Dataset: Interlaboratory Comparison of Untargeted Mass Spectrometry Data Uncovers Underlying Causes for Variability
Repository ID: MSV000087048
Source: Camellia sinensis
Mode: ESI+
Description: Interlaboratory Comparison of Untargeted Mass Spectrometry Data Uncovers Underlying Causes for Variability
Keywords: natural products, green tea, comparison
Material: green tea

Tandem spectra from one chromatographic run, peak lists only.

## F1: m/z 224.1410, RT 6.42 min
         MZ  I(rel) (%)
=======================
   165.0550         100
   121.0651          33
    93.0715          27
   101.9503          26
   166.0581           9
    79.0539           8
   119.0540           4
    94.0761           4
   100.1144           3
   186.1840           3

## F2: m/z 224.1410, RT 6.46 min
         MZ  I(rel) (%)
=======================
   165.0551         100
    93.0697          36
   121.0654          30
   101.9509          29
   166.0589          12
   122.0673           7
   119.0492           6
   100.1106           5
    94.0756           5
    58.0642           5

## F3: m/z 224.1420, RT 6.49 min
         MZ  I(rel) (%)
=======================
   165.0556         100
   121.0650          41
    93.0698          31
   101.9512          27
   166.0601          12
   100.1117           7
    79.0530           7
   122.0675           5
   119.0498           4
    91.0579           3

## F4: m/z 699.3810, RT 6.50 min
         MZ  I(rel) (%)
=======================
   659.1290         100

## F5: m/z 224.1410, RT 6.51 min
         MZ  I(rel) (%)
=======================
   165.0555         100
    93.0706          36
   121.0657          31
   166.0605          14
    79.0546          11
   101.9516          11
    91.0522           4
   119.0503           4
    60.0812           3
    94.0735           3

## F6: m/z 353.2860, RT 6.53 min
         MZ  I(rel) (%)
=======================
   261.2220         100
   262.2256          21
   243.2121          21
   135.1176          12
   121.1019          11
   173.1319          11
   149.1326          10
    81.0711           9
    95.0865           9
   109.1017           9

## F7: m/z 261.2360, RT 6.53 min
         MZ  I(rel) (%)
=======================
   135.1178         100
   149.1334          61
   121.1018          60
   243.2098          57
   119.0481          42
   163.1482          39
    93.0700          31
    95.0868          29
   133.1019          27
   107.0850          25

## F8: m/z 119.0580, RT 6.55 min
         MZ  I(rel) (%)
=======================
    91.0546         100
    77.0397          12
    92.0586           7
    65.0391           6
   109.0625           5
    59.0738           5
    70.0128           5
    58.0653           5
    82.0536           3
   110.0703           2

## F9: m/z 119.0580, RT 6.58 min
         MZ  I(rel) (%)
=======================
    91.0535         100
    77.0380          40
    58.0677          29
    59.0728          24
    93.0714          19
    92.0629          15
   117.0694          13
   104.0603          13
    75.8785          13
    65.0377          11

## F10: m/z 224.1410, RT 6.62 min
         MZ  I(rel) (%)
=======================
   165.0562         100
    93.0699          34
   101.9508          29
   121.0653          24
   166.0608          13
    79.0541          11
    91.0569           5
    94.0747           5
   100.1149           5
    81.0693           3

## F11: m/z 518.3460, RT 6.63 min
         MZ  I(rel) (%)
=======================
   184.0742         100
   104.1079          63
   500.3134          25
   501.3170           7
   185.0772           6
   105.1098           4
    86.0975           2
   258.1100           2
   502.3246           1

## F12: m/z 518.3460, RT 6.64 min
         MZ  I(rel) (%)
=======================
   184.0738         100
   104.1074          58
   500.3138          24
   185.0779           5
   501.3174           5
    86.0962           3
   258.1106           3
   105.1123           3
   335.2511           2
   335.2665           2

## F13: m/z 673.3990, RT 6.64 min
         MZ  I(rel) (%)
=======================
   283.1520         100
   359.2052          36
   207.0993          32
   284.1543          15
   360.2067           7
   208.1007           3
   329.1873           3
   177.0868           2
   329.2029           2
   285.1592           2

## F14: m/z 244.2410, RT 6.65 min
         MZ  I(rel) (%)
=======================
   227.2033         100
    62.0602          86
   124.0877          38
   183.1753          22
   226.2148          18
    71.0851          16
    95.0860          14
   228.2036          12
    63.0648          10
   171.1066           9

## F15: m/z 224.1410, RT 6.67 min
         MZ  I(rel) (%)
=======================
   165.0554         100
    93.0702          36
   121.0658          25
   101.9505          22
    79.0547          10
   166.0586           8
    58.0659           4
   100.1122           4
   137.9654           3
   143.1194           3

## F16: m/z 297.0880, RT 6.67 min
         MZ  I(rel) (%)
=======================
   214.9947         100
   256.2644          12
    83.0873          11
   215.9943          10
   197.9661           9
   279.2283           6
   216.9835           5
   258.2772           5
   239.2384           5
   280.2313           4

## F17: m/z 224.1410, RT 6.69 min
         MZ  I(rel) (%)
=======================
   165.0555         100
    93.0704          37
   121.0651          34
   101.9509          22
   166.0594          13
    79.0549           9
   100.1098           6
   182.9635           6
   119.0501           5
   122.0692           5

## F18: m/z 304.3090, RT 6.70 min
         MZ  I(rel) (%)
=======================
   212.2380         100
    91.0551          56
   273.1891          16
   163.0414          13
   139.0414           8
   147.0861           8
    92.0557           7
   119.0830           7
   213.2477           6
   264.7968           6

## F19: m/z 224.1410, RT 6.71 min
         MZ  I(rel) (%)
=======================
   165.0556         100
   121.0650          31
    93.0712          31
   101.9500          20
   166.0587          11
    79.0546           8
   142.9812           4
   119.0497           3
   192.1880           3
   100.1137           3

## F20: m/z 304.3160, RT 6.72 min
         MZ  I(rel) (%)
=======================
   212.2368         100
    91.0547          60
   139.0401          27
   213.2436          12
   222.8758          11
   133.0269           9
   266.2062           9
   184.8862           8
   131.0497           7
   139.0495           6

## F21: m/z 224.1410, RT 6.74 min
         MZ  I(rel) (%)
=======================
   165.0552         100
   121.0654          38
    93.0704          36
   101.9499          31
   166.0581          15
    79.0543           7
   100.1104           6
    58.0643           6
   119.0487           4
   142.9775           3

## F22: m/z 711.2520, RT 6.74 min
         MZ  I(rel) (%)
=======================
   659.1378         100

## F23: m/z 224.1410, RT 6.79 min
         MZ  I(rel) (%)
=======================
   165.0559         100
   101.9495          35
    93.0695          28
   121.0655          22
   166.0566          10
   119.0501           8
   100.1122           7
    79.0540           5
    58.0655           5
   122.0709           4

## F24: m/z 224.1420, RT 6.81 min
         MZ  I(rel) (%)
=======================
   165.0551         100
    93.0702          41
   121.0654          32
   101.9513          28
   166.0600          13
    79.0543           9
   119.0520           6
    91.0555           5
   100.1105           4
    99.9690           3

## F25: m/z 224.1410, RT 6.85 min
         MZ  I(rel) (%)
=======================
   165.0552         100
   121.0649          41
    93.0707          34
   101.9504          29
    79.0540          10
   166.0569          10
    60.0805           6
   119.0496           5
   122.0718           4
   182.9634           3

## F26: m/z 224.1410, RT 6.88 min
         MZ  I(rel) (%)
=======================
   165.0553         100
   121.0654          31
    93.0703          28
   101.9521          22
   166.0591          11
    79.0540           6
   100.1117           5
   119.0478           4
   138.9731           3
    94.0732           3

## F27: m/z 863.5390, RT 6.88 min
         MZ  I(rel) (%)
=======================
   569.2814         100
   420.3307          74

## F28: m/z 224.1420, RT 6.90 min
         MZ  I(rel) (%)
=======================
   165.0557         100
    93.0707          34
   121.0658          34
   101.9504          23
   166.0574          10
    79.0533           5
   122.0688           5
   142.9758           4
    60.0809           4
   137.9610           4

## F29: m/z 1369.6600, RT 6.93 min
         MZ  I(rel) (%)
=======================
   625.1550         100
   767.4504          88
   768.4570          35
  1079.4850          13
   768.4318          12
   979.4654          12
   579.0984          11
   769.4540          11
   175.1088          10
   343.0591          10

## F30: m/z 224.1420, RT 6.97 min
         MZ  I(rel) (%)
=======================
   165.0551         100
    93.0699          29
   121.0651          24
   101.9510          17
   166.0597           7
    79.0539           6
   100.1125           5
    91.0538           5
   119.0498           4
   207.0298           4

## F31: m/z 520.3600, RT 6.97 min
         MZ  I(rel) (%)
=======================
   184.0739         100
   337.2719          10
   338.2781           7
   185.0746           5
   383.1664           4
   275.2088           2
   480.3061           2
   504.3418           2
   383.1848           2
   373.1404           2

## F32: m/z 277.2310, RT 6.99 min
         MZ  I(rel) (%)
=======================
   135.1172         100
   121.1012          84
   107.0863          59
    93.0708          58
   149.1341          57
    95.0864          29
    79.0542          23
   147.1180          22
    81.0708          22
   133.1015          21

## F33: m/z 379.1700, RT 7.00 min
         MZ  I(rel) (%)
=======================
   119.0500         100
   221.1192          18
   120.0594           9
    85.0663           7
   315.1526           6
   278.1428           5
   259.0577           5
   121.1042           4
   161.1382           4
   274.1823           4

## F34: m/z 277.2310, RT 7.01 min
         MZ  I(rel) (%)
=======================
   135.1180         100
   121.1015          71
   107.0867          57
    93.0700          50
   149.1334          45
    95.0851          27
    81.0702          24
   133.1014          18
    79.0544          17
   147.1166          16

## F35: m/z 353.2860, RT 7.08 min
         MZ  I(rel) (%)
=======================
   261.2209         100
   243.2098          31
   296.2960          26
   262.2259          24
   335.2599          21
   121.1010          16
   123.1182          15
   279.2326          14
   149.1325          11
    95.0862          11

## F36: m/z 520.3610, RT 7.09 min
         MZ  I(rel) (%)
=======================
   184.0741         100
   104.1078          64
   502.3293          25
   503.3334           8
   185.0770           7
   105.1109           4
   258.1102           3
   337.2737           3
    86.0968           2
   504.3390           1

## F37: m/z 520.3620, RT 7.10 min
         MZ  I(rel) (%)
=======================
   184.0736         100
   104.1079          65
   502.3282          31
   503.3324          10
   185.0781           5
   258.1111           3
   105.1111           3
   337.2733           2
   504.3372           2
    86.0964           2

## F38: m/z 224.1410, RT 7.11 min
         MZ  I(rel) (%)
=======================
   165.0559         100
    93.0697          28
   121.0656          23
   101.9518          14
    79.0545           8
   166.0602           7
   122.0720           4
    99.9689           4
   119.0498           3
   137.9631           3

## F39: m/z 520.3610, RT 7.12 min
         MZ  I(rel) (%)
=======================
   184.0741         100
   104.1080          63
   502.3304          23
   503.3377           6
   185.0770           5
   382.1530           4
   105.1145           4
   258.1082           3
   383.1759           3
   337.2741           3

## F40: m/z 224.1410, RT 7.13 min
         MZ  I(rel) (%)
=======================
   165.0549         100
   121.0651          34
    93.0702          34
   101.9500          20
   166.0604          10
   100.1121           6
    94.0735           5
   119.0514           5
    79.0533           4
   138.9724           4

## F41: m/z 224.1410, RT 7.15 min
         MZ  I(rel) (%)
=======================
   165.0556         100
   121.0659          29
    93.0711          29
   101.9505          21
   166.0601          16
    79.0544           8
   100.1138           7
   119.0493           6
   182.9646           5
   122.0681           4

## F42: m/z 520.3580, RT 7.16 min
         MZ  I(rel) (%)
=======================
   184.0746         100
   104.1069          56
   502.3284          35
   337.2721          13
   383.1688           6
   504.3466           5
   263.2357           5
   335.2586           5
   227.1281           5
   503.3291           5

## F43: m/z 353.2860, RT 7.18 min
         MZ  I(rel) (%)
=======================
   261.2218         100
   243.2111          21
   262.2254          20
   149.1331          11
   135.1178          11
   109.1016          10
   121.1024          10
   173.1337          10
    95.0858           8
   159.1175           8

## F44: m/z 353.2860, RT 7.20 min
         MZ  I(rel) (%)
=======================
   261.2220         100
   243.2111          23
   262.2252          20
   135.1175          12
   149.1334          11
   173.1333          11
   121.1019          10
   163.1489           9
    95.0861           9
   109.1019           9

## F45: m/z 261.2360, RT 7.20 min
         MZ  I(rel) (%)
=======================
   243.2111         100
   135.1171          70
   149.1331          67
   121.1021          60
   107.0865          52
   163.1489          48
   161.1322          37
    93.0705          37
    81.0693          31
   147.1175          28

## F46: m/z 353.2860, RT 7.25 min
         MZ  I(rel) (%)
=======================
   261.2212         100
   315.1958          33
   187.1124          27
   243.2119          19
   262.2252          16
   135.1164          13
   121.1043          11
   173.1331          11
    81.0674          10
   149.1329          10

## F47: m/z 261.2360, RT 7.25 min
         MZ  I(rel) (%)
=======================
   107.0855         100
    93.0700          98
   173.1287          90
   135.1167          87
   243.2108          79
   136.9279          67
   105.0697          64
   109.1001          62
   223.9775          57
   163.1494          57

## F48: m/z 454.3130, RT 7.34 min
         MZ  I(rel) (%)
=======================
   313.2739         100
   314.2767          23
   282.2791          10
   436.2728           5
   393.2402           4
   315.2822           4
   413.2545           4
   155.0112           4
   413.2734           3
   436.2962           3

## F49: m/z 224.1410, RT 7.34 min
         MZ  I(rel) (%)
=======================
   165.0546         100
    93.0702          31
   121.0645          31
   101.9499          18
   166.0580          11
    79.0527           7
   119.0491           6
   100.1110           5
    58.0656           4
    91.0530           3

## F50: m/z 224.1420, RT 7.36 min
         MZ  I(rel) (%)
=======================
   165.0554         100
    93.0706          28
   121.0660          27
   101.9510          26
   166.0578           6
    60.0802           5
    79.0546           4
    58.0638           3
   107.0815           3
   122.0639           3

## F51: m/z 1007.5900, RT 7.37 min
         MZ  I(rel) (%)
=======================
   845.4846         100

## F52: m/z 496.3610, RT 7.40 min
         MZ  I(rel) (%)
=======================
   184.0739         100
   104.1078          61
   478.3302          25
   479.3318           7
   185.0756           7
   258.1118           4
   105.1119           4
   313.2762           3
    86.0964           2
   480.3336           1

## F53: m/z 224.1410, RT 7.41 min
         MZ  I(rel) (%)
=======================
   165.0557         100
    93.0707          37
   101.9527          29
   121.0648          29
   166.0594          16
   142.9775           7
    58.0649           7
   119.0480           6
   100.1123           6
    79.0555           4

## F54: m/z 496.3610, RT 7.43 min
         MZ  I(rel) (%)
=======================
   184.0743         100
   104.1075          60
   478.3289          32
   185.0764           7
   479.3280           4
   313.2748           3
   105.1120           3
   258.1123           3
    86.0964           2
   249.0680           1

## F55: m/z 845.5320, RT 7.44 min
         MZ  I(rel) (%)
=======================
   184.0729         100
   828.5319          58
   829.5390          27
   535.2886          14
   811.5350          12
   585.4317          12
   587.4656          12

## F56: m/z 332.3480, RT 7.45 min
         MZ  I(rel) (%)
=======================
   240.2672         100
    91.0561          39
   241.2716          21
    81.0714           6
    58.0653           6
   314.2174           5
    95.0872           5

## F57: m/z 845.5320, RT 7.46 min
         MZ  I(rel) (%)
=======================
   184.0737         100
   828.5359          37
   829.5345          14
   830.5564           9
   674.4347           7
   587.4445           7

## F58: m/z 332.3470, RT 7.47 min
         MZ  I(rel) (%)
=======================
   240.2696         100
    91.0543          36
   241.2738          21
    81.0701           5

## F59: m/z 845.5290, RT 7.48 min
         MZ  I(rel) (%)
=======================
   184.0742         100
   828.5391          48
   829.5450          25
   810.5221           8
   587.4626           7
   826.5264           7
   730.4805           6
   830.5413           6
   788.4469           5

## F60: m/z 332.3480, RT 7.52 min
         MZ  I(rel) (%)
=======================
   240.2701         100
    91.0550          35
   241.2742          19
   291.1354           8

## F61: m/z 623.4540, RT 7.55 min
         MZ  I(rel) (%)
=======================
   605.4203         100
   531.3803          26
   606.4418          24
   607.4252          17
   513.3647          17
   606.4103          17
   549.4008          14
   184.0744          13
   335.2576          13
   273.1862          11

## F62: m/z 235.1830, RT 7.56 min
         MZ  I(rel) (%)
=======================
   179.1077         100
   195.0880          19
   138.0683          10
   219.1351           9
   180.1114           8
    57.0695           8

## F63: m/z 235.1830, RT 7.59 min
         MZ  I(rel) (%)
=======================
   179.1063         100
   195.0884          40
   138.0659          11
   180.1128          11
   135.1186           6
   219.1382           6
   119.0483           6
    57.0704           5
    73.8891           5
   175.0099           4

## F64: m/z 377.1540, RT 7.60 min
         MZ  I(rel) (%)
=======================
   219.1036         100
   119.0486          51
   220.1061          17
    83.0502          16
   120.0455           5
   185.1161           3
   142.9390           2
   254.2594           2
   149.0921           2
   293.1747           2

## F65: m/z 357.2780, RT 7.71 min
         MZ  I(rel) (%)
=======================
   317.2098         100
   319.2287          38
   246.2316          30
   318.2120          26
   264.2435          21
   338.2714          12
   122.1046          11
   297.2434          10
   107.0862           9
    69.0717           9

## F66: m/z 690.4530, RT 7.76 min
         MZ  I(rel) (%)
=======================
   184.0730         100
   357.1447           7
   185.0748           5
   341.1732           3
   673.4307           3
   335.2538           3
   529.3827           2
   672.4237           2
   341.1148           2
   395.0772           2

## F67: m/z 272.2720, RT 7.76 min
         MZ  I(rel) (%)
=======================
   255.2342         100
    62.0610          80
   256.2286          32
   211.2091          28
    95.0872          19
   254.2523          16
    93.0722          13
   161.1321          12
   147.1199          12
   155.1108          11

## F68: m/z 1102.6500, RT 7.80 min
         MZ  I(rel) (%)
=======================
   280.1278         100
   133.0631          84
   455.1894          83
   254.1155          66
   120.0820          65
   659.2852          40
   786.6823          36
   473.1949          35
   512.2188          34
   938.4155          33

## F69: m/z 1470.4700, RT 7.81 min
         MZ  I(rel) (%)
=======================
   280.1293         100
  1414.2361          45
  1414.7277          40
   938.4188          31
  1357.6810          31
  1415.2217          27
   334.2636          25
   939.4085          23
  1413.7107          23
   120.0807          22

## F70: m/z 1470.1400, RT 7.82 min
         MZ  I(rel) (%)
=======================
   280.1298         100
  1414.2246          48
   938.4064          38
   427.2001          33
  1358.2004          27
  1414.7266          25
  1415.2277          20
  1413.7158          20
   120.0802          17
   806.3339          16

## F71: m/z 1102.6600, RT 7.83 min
         MZ  I(rel) (%)
=======================
   280.1284         100
   120.0825          69
   254.1153          54
   133.0599          39
   341.1463          32
   455.1892          28
   473.1956          22
   791.3370          21
  1019.8547          21
  1057.5497          20

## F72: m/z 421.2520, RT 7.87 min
         MZ  I(rel) (%)
=======================
   321.1436         100
   146.9825          27
   322.1461          15
   221.0559          13
   203.0436           9

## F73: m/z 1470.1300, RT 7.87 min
         MZ  I(rel) (%)
=======================
   748.2993         100
   280.1206          83
   280.1349          76
  1414.2234          69
  1019.5237          59
  1051.4771          56
  1301.6522          54
   791.3361          49
  1301.1384          48
   659.2866          47

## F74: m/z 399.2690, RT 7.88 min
         MZ  I(rel) (%)
=======================
   199.0730         100
   299.1614          54
   101.0971          20
    83.0859          14
   357.1451          11
   143.0112          10
   200.0754           9
   300.1643           9
   296.2957           7
   243.1006           5

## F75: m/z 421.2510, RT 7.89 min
         MZ  I(rel) (%)
=======================
   321.1445         100
   146.9839          25
   221.0563          15
   322.1456          13
   203.0459          13
   341.1690           6
   323.1500           4

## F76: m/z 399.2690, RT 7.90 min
         MZ  I(rel) (%)
=======================
   199.0732         100
   299.1609          57
   357.1471          41
   101.0956          27
   296.2956          20
   143.0113          19
    83.0867          18
   200.0764          12
   358.1482          11
   283.2667           8

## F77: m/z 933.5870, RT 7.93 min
         MZ  I(rel) (%)
=======================
   609.4509         100
   771.5045          56
   610.4531          48
   772.5070          30
   611.4583          11
   753.4923           8
   773.5106           8
   754.5026           4
   735.4854           4
   591.4557           3

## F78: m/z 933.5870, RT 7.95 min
         MZ  I(rel) (%)
=======================
   609.4509         100
   771.5016          59
   610.4532          46
   772.5028          28
   611.4560          12
   773.5084          10
   753.4921           8
   591.4410           5
   735.4755           4
   754.5044           3

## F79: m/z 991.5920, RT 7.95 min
         MZ  I(rel) (%)
=======================
   991.5568         100
   990.5460           1

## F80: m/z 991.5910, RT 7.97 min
         MZ  I(rel) (%)
=======================
   973.5346         100

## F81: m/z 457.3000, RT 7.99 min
         MZ  I(rel) (%)
=======================
   211.1331         100
   129.0555          83
   229.1440          74
   111.0448          37
    83.0858          24
   141.0915          15
   339.1814          15
   212.1364          14
   439.2693          14
   147.0659          14

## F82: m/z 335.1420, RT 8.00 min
         MZ  I(rel) (%)
=======================
    95.0857         100
    81.0707          96
   109.1016          87
   131.0886          54
    93.0684          54
   121.1034          47
   149.1336          43
    67.0540          42
   107.0863          41
   123.1200          31

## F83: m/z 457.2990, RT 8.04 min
         MZ  I(rel) (%)
=======================
   211.1324         100
   129.0553          72
   229.1438          62
   111.0449          29
   339.1820          18
    83.0861          18
   439.2678          16
   141.0921          14
   329.2324          12
   147.0643          12

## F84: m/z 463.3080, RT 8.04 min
         MZ  I(rel) (%)
=======================
   311.2564         100
   447.2506          50
   312.2637          23
   155.0116          18
   121.0985          13
   425.3280           9
   237.2210           9
   366.4067           8
   448.2617           6
   383.1749           6

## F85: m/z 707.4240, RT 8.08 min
         MZ  I(rel) (%)
=======================
   429.1765         100
   519.2916          41

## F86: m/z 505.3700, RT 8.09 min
         MZ  I(rel) (%)
=======================
   105.0700         100
   227.1279          43
   195.0036          32
   171.1029          24
   487.3390          18
   125.0967          17
   261.2227          16
   313.2718          10
   259.2054          10
   109.0985           8

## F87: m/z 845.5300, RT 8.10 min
         MZ  I(rel) (%)
=======================
   184.0750         100
   826.5200          42
   828.5284          30

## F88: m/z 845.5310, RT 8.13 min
         MZ  I(rel) (%)
=======================
   184.0738         100
   826.5175          69
   827.5225          62
   828.5387          37

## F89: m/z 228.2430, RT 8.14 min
         MZ  I(rel) (%)
=======================
    88.0759         100
   102.0925          59
   116.1083          26
   125.0957          14
   190.0893          13
    74.0605          12
    85.1007          11
    71.0877          11
   171.1014          11

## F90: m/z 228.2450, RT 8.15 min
         MZ  I(rel) (%)
=======================
    88.0755         100
   102.0925          85
   116.1071          34
    85.1019          19
    74.0609          15
   130.1220          14
   158.1571          13
    97.1023          13
   109.0994          13

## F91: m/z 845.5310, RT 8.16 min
         MZ  I(rel) (%)
=======================
   184.0731         100
   826.5261          40

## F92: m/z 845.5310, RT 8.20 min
         MZ  I(rel) (%)
=======================
   184.0753         100

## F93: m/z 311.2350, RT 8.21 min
         MZ  I(rel) (%)
=======================
   149.0212         100
   257.2494          91
    91.0563          74
    85.1015          72
    57.0698          69
    71.0845          58
    83.0864          50
    97.1022          47
   109.1028          46
   268.2622          44

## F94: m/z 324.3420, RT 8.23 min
         MZ  I(rel) (%)
=======================
   324.3264         100
   324.3792           1

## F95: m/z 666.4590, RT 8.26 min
         MZ  I(rel) (%)
=======================
   184.0738         100
   185.0772           8
   186.0766           1
   496.3396           1

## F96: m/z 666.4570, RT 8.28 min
         MZ  I(rel) (%)
=======================
   184.0733         100
   185.0755           6
   391.1394           2
   646.3400           2
   133.0863           2
   373.1155           1
   109.0996           1
   606.3875           1
   107.9685           1
   483.3738           1

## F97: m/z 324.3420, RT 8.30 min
         MZ  I(rel) (%)
=======================
   284.2905         100
   285.1026          88
   184.1587          55
   282.3150          53
   285.0893          52
    97.1029          44
   299.1112          39
   119.0866          39
   182.1555          35
   285.1656          35

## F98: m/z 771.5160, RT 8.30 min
         MZ  I(rel) (%)
=======================
   184.0735         100
   609.4548          78
   611.4598          55
   753.4987          30
   594.4650          29
   593.4537          28
   610.4503          28
   335.2590          26
   173.0484          22
   611.4821          19

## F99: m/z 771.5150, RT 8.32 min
         MZ  I(rel) (%)
=======================
   184.0732         100
   609.4475          49
   593.4567          42
   610.4500          37
   611.4686          34
   594.4584          29
   756.5493          19
   612.4745          11

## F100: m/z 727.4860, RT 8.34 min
         MZ  I(rel) (%)
=======================
   184.0697         100
   184.0802          76
   689.3353          53

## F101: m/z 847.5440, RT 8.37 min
         MZ  I(rel) (%)
=======================
   184.0742         100

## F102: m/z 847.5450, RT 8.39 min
         MZ  I(rel) (%)
=======================
   184.0733         100

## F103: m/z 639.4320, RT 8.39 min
         MZ  I(rel) (%)
=======================
   625.4406         100
   623.4309          79
   291.1951          61
   335.2554          56
   273.1824          53
   157.1218          51
   623.5082          38
   607.4360          35
   251.1978          32

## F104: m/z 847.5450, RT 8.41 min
         MZ  I(rel) (%)
=======================
   847.5175         100
   846.5049          14
   847.6201           1

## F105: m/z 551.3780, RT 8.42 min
         MZ  I(rel) (%)
=======================
   535.4524         100

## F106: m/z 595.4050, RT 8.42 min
         MZ  I(rel) (%)
=======================
   371.1638         100
   579.4896          76
   177.1091          70
   563.8373          59

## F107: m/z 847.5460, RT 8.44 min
         MZ  I(rel) (%)
=======================
   184.0741         100

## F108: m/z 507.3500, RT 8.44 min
         MZ  I(rel) (%)
=======================
   426.1393         100
   424.1452          93
   425.1479          63
   195.0036          55
   489.3537          44
   313.2730          36
   229.1471          33
   427.1437          24
   415.2271          20
   385.1154          18

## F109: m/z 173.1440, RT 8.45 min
         MZ  I(rel) (%)
=======================
   131.0860         100
   132.0884          15
    91.0611           6
   129.0689           4
   158.1118           3
   145.0649           2
    91.0298           2
   149.0216           2
   135.0478           2
   147.1113           2

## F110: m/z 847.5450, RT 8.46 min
         MZ  I(rel) (%)
=======================
   184.0741         100

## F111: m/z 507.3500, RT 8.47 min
         MZ  I(rel) (%)
=======================
   426.1407         100
   424.1456          70
   195.0046          58
   425.1433          39
   427.1432          34
   385.1127          21
   313.2750          17
   491.4283          15
   367.3247          15
   489.3676          14

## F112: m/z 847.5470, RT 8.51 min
         MZ  I(rel) (%)
=======================
   184.0720         100

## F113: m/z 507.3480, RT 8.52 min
         MZ  I(rel) (%)
=======================
   426.1401         100
   424.1430          58
   425.1489          45
   195.0031          37
   313.2754          24
   383.1141          18
   427.1435          18
   385.1120          13
   442.1584          11
   384.1232          11

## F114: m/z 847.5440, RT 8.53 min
         MZ  I(rel) (%)
=======================
   184.0720         100
   531.1190          41

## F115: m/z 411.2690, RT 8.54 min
         MZ  I(rel) (%)
=======================
   371.1641         100
   175.1098          34
   372.1662          21
   157.0983          15
   129.1040          11
   158.0817          10
   112.0761           9
   373.1634           9
   176.1111           5
   360.3208           4

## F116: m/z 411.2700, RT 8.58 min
         MZ  I(rel) (%)
=======================
   371.1613         100
   372.1636          22
   373.1567           7
   112.0767           5
   175.1080           5

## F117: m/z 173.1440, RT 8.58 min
         MZ  I(rel) (%)
=======================
   131.0861         100
   132.0881          13
   132.0791           5
   117.0724           5
   149.0247           4
   135.0434           3
   133.0596           3
    91.0562           3
   146.0985           2
   116.0591           2

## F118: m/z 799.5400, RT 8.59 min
         MZ  I(rel) (%)
=======================
   411.2518         100
   184.0747          85
   780.5519          54
   781.5452          38
   782.5580          18
   781.5768          17
   412.2627          17
   412.2423          13
   413.2627          12
   784.5754           9
